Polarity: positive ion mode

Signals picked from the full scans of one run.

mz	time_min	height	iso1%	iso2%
624.381	14.11	7.0e1	-	-
670.304	14.11	6.9e1	-	-
787.493	14.11	6.2e1	-	-
697.322	14.11	6.1e1	-	-
842.534	14.11	6.0e1	-	-
837.432	14.11	5.3e1	-	-
889.409	14.11	4.9e1	-	-
858.540	14.11	4.7e1	-	-
856.548	14.11	4.5e1	-	-
847.467	14.11	4.3e1	-	-
693.416	14.11	3.8e1	-	-
490.220	14.11	3.6e1	-	-
681.422	14.11	3.6e1	-	-
991.567	14.12	1.2e2	66	32
762.483	14.12	1.1e2	-	-
815.948	14.12	8.5e1	-	-
687.305	14.12	7.3e1	-	-
836.447	14.12	6.9e1	-	-
786.478	14.12	6.6e1	-	-
918.481	14.12	5.6e1	89	-
737.335	14.12	5.4e1	-	-
673.299	14.12	4.8e1	-	-
739.354	14.12	4.7e1	-	-
901.405	14.12	4.5e1	-	-
831.483	14.12	4.1e1	-	-
991.558	14.13	1.3e2	59	29
780.538	14.13	1.1e2	-	-
651.415	14.13	8.3e1	43	-
897.430	14.13	7.0e1	-	-
857.517	14.13	7.0e1	-	-
184.985	14.13	6.8e1	-	-
636.415	14.13	5.0e1	-	-
512.238	14.13	4.7e1	57	-
910.490	14.14	8.2e1	88	-
587.402	14.14	7.6e1	-	-
574.403	14.14	7.0e1	-	-
280.237	14.14	5.7e1	-	-
912.478	14.14	4.1e1	-	-
1005.533	14.14	3.6e1	-	-
772.494	14.15	8.2e1	-	-
613.393	14.15	8.0e1	-	-
745.477	14.15	7.1e1	-	-
343.228	14.15	6.1e1	-	-
648.403	14.15	4.6e1	-	-
790.518	14.15	4.1e1	-	-
902.997	14.15	3.8e1	-	-
631.403	14.16	1.4e2	-	-
911.488	14.16	8.5e1	57	-
619.434	14.16	7.9e1	-	-
625.444	14.16	6.5e1	-	-
640.284	14.16	6.4e1	-	-
655.434	14.16	6.0e1	-	-
514.747	14.16	5.3e1	-	-
1009.559	14.16	4.9e1	-	-
987.624	14.16	4.7e1	-	-
391.282	14.16	4.4e1	-	-
337.152	14.16	3.9e1	-	-
952.576	14.16	3.7e1	-	-
490.361	14.16	3.6e1	-	-
513.244	14.16	1.6e2	58	-
986.607	14.16	9.8e1	-	-
419.203	14.16	9.4e1	-	-
291.194	14.16	8.9e1	-	-
355.282	14.16	8.3e1	-	-
665.407	14.16	8.3e1	-	-
836.422	14.16	7.6e1	-	-
435.285	14.16	6.9e1	-	-
384.263	14.16	6.9e1	-	-
530.387	14.16	6.0e1	-	-
563.392	14.16	5.1e1	-	-
610.450	14.16	5.0e1	-	-
369.141	14.16	4.1e1	-	-
644.460	14.16	3.7e1	-	-
517.357	14.16	3.5e1	-	-
1002.604	14.17	1.5e2	55	-
315.197	14.17	5.5e1	-	-
181.122	14.17	5.4e1	-	-
847.487	14.17	4.5e1	-	-
738.502	14.17	4.2e1	-	-
519.369	14.17	3.9e1	-	-
565.404	14.18	1.3e2	44	-
632.410	14.18	1.2e2	-	-
991.565	14.18	1.2e2	-	-
762.494	14.18	9.8e1	-	-
771.501	14.18	8.2e1	-	-
367.141	14.18	7.2e1	-	-
343.223	14.18	6.8e1	-	-
674.439	14.18	5.6e1	-	-
167.107	14.18	4.8e1	-	-
415.254	14.18	3.9e1	-	-
672.426	14.19	1.6e2	-	-
514.245	14.19	9.5e1	33	-
647.399	14.19	7.3e1	-	-
837.421	14.19	7.2e1	-	-
643.460	14.19	6.6e1	-	-
951.566	14.19	6.1e1	-	-
1023.516	14.19	5.5e1	-	-
347.237	14.19	5.4e1	-	-
654.414	14.19	4.0e1	-	-
451.198	14.19	3.5e1	-	-
